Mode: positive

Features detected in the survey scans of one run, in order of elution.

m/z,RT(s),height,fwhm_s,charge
470.706,122,5.3e3,2,2
446.196,122,6.8e3,2,2
257.975,122,5.4e3,5,-
247.128,123,3.5e4,2,-
472.240,123,2.6e4,2,1
187.101,123,1.4e4,2,-
201.123,123,1.1e4,3,1
390.211,123,8.0e3,1,-
255.598,123,5.9e3,2,-
229.118,123,5.8e3,2,-
311.124,124,8.0e3,2,-
280.119,124,6.1e3,2,-
358.696,124,8.5e3,2,-
298.043,124,6.4e3,12,-
295.130,124,3.4e4,2,1
160.987,124,1.3e4,128,-
185.022,125,7.3e3,65,-
395.906,125,6.5e3,3,-
154.990,125,5.5e3,138,-
318.167,125,5.5e3,2,-
128.044,126,4.9e4,2,-
242.100,127,1.1e4,2,-
220.117,127,3.2e4,2,-
236.073,127,6.8e3,3,-
488.278,127,6.8e3,2,2
252.071,128,2.3e4,2,-
334.110,128,1.2e4,2,-
281.147,128,6.7e3,2,-
180.087,128,6.0e3,1,-
310.175,128,7.3e3,3,1
406.204,129,5.4e3,1,-
201.123,129,1.9e4,2,1
229.118,129,1.4e4,3,-
456.243,129,7.8e3,2,-
120.080,129,2.9e4,2,1
223.109,129,2.2e4,2,-
431.533,130,1.1e4,2,3
635.804,130,6.8e3,2,2
232.154,130,2.6e4,2,-
279.133,130,1.2e4,1,-
218.151,130,7.4e3,36,-
408.885,131,2.2e4,2,3
361.170,131,6.0e3,3,-
273.955,132,8.0e3,19,-
312.191,132,6.7e3,2,-
128.019,132,1.4e4,116,-
255.942,132,1.1e4,2,-
410.724,132,7.1e3,2,-
118.122,132,5.8e3,21,-
239.966,132,5.3e3,2,-
207.109,132,9.5e3,2,1
433.563,133,8.1e3,2,3
543.274,133,6.4e3,2,-
334.160,133,7.2e3,2,1
257.975,133,5.6e3,12,-
297.171,133,4.2e4,2,2
228.100,133,9.7e3,1,-
630.345,134,8.5e3,2,1
517.261,134,2.2e4,2,-
384.184,134,1.7e4,2,2
729.410,134,9.8e3,2,1
472.757,134,9.4e3,2,2
256.459,134,8.3e3,2,3
356.205,134,6.4e3,2,2
231.907,134,5.6e3,9,-
142.976,134,2.5e4,24,-
302.195,134,2.4e4,2,1
485.358,134,1.5e4,2,1
236.070,134,6.5e3,6,-
139.018,135,8.8e3,128,-
586.340,136,1.0e4,2,1
266.648,136,9.0e3,1,-
296.133,136,6.4e3,2,-
480.260,136,6.1e3,2,2
390.216,136,5.6e3,2,-
229.155,136,2.9e4,2,-
279.092,136,7.2e3,5,-
318.177,136,1.1e4,3,3
476.762,137,1.2e4,3,2
375.187,137,6.0e3,4,-
523.682,137,6.7e3,3,-
340.684,138,1.1e4,3,2
239.152,138,8.7e3,3,-
446.260,138,7.6e3,5,2
279.096,138,6.8e3,3,-
435.645,138,5.2e3,2,-
239.149,138,1.1e4,3,-
136.061,138,2.4e4,2,1
571.059,138,1.0e4,2,2
320.079,138,9.4e3,2,1
588.821,138,7.6e3,2,-
272.936,138,6.6e3,2,-
588.572,138,5.3e3,2,2
494.260,138,1.0e4,2,-
494.011,138,8.9e3,2,2
571.313,138,8.8e3,2,-
570.808,138,7.0e3,2,-
543.809,138,6.6e3,2,2
561.816,138,5.6e3,2,-
236.073,138,5.5e3,4,-
524.957,139,7.4e3,2,3
393.971,139,7.2e3,2,2
334.140,139,6.8e3,2,-
551.560,139,6.6e3,2,-
453.584,139,6.2e3,2,3
394.222,139,6.2e3,2,2
229.155,140,1.5e4,3,-
348.175,140,8.5e3,3,-
485.358,140,5.2e4,2,1
243.184,140,3.1e4,2,2
346.219,140,1.2e4,2,-
447.131,140,1.0e4,2,-
160.075,140,8.6e3,2,-
143.074,140,4.3e4,1,-
159.092,140,4.3e4,2,-
188.318,140,4.2e4,2,-
117.057,140,3.6e4,2,-
132.081,140,3.5e4,2,1
115.055,140,3.3e4,2,-
289.049,140,2.5e4,2,-
142.065,140,2.1e4,2,-
130.064,140,2.1e4,2,1
178.133,140,1.5e4,2,1
243.044,140,1.3e4,2,-
306.039,140,1.2e4,2,-
373.002,140,7.3e3,2,1
389.201,140,6.9e3,2,1
91.054,140,5.7e3,2,-
227.081,141,1.8e4,2,-
622.329,141,7.3e3,2,-
376.171,141,7.3e3,3,-
414.908,141,5.3e3,2,3
416.248,141,9.1e3,2,2
325.518,142,9.6e3,2,3
366.184,142,7.0e3,2,3
487.772,142,6.1e3,2,-
293.026,142,1.0e4,3,1
325.523,142,8.5e3,2,3
386.630,142,1.8e4,1,2
734.301,142,1.7e4,2,-
395.157,142,5.6e3,2,-
236.070,142,5.2e3,2,-
441.332,143,1.2e4,2,-
221.169,143,9.5e3,2,-
297.170,143,8.8e3,3,-
475.255,143,1.7e4,2,2
633.330,143,1.1e4,3,3
658.836,143,7.0e3,3,2
475.505,143,1.6e4,3,-
263.101,143,6.5e3,2,-
484.742,143,5.4e3,2,2
532.779,143,1.9e4,2,-
532.533,143,1.5e4,2,2
709.702,143,6.0e3,3,3
718.039,143,6.0e3,2,3
533.281,143,5.7e3,2,-
422.728,143,5.6e3,1,2
332.183,143,5.6e3,3,-
534.286,144,6.4e3,2,3
443.486,144,6.2e3,2,-
437.261,144,3.3e4,2,2
443.237,144,7.7e3,3,-
590.649,144,7.2e3,2,3
443.494,144,7.0e3,2,-
448.257,144,6.5e3,2,-
438.258,144,5.9e3,2,2
692.043,144,5.3e3,3,3
500.766,144,1.2e4,2,-
500.517,144,1.0e4,3,2
564.792,144,6.4e3,3,2
594.811,144,5.9e3,3,2
501.017,145,5.9e3,2,-
590.055,145,5.6e3,2,-
261.143,145,4.8e4,2,-
390.185,145,9.8e3,2,-
362.191,146,9.0e3,2,-
378.630,146,6.9e3,2,2
718.305,146,6.9e3,2,-
547.624,146,5.3e3,2,3
284.185,146,3.4e4,2,-
283.175,146,2.1e4,3,-
118.122,146,5.9e3,12,-
686.316,147,1.7e4,2,1
362.637,147,1.1e4,2,2
155.155,147,2.5e4,2,1
529.787,147,7.3e3,2,2
316.211,147,2.6e4,2,1
231.907,147,5.3e3,10,-
272.936,148,7.2e3,5,-
434.876,148,6.7e3,2,3
470.721,149,5.9e3,2,-
458.556,149,9.0e3,2,3
301.119,149,5.8e3,4,-
384.773,149,1.4e4,2,2
477.560,149,8.5e3,2,3
520.242,150,2.5e4,3,3
760.882,150,1.7e4,3,2
779.858,150,8.2e3,3,2
344.182,151,1.4e4,2,-
241.981,151,4.1e4,2,-
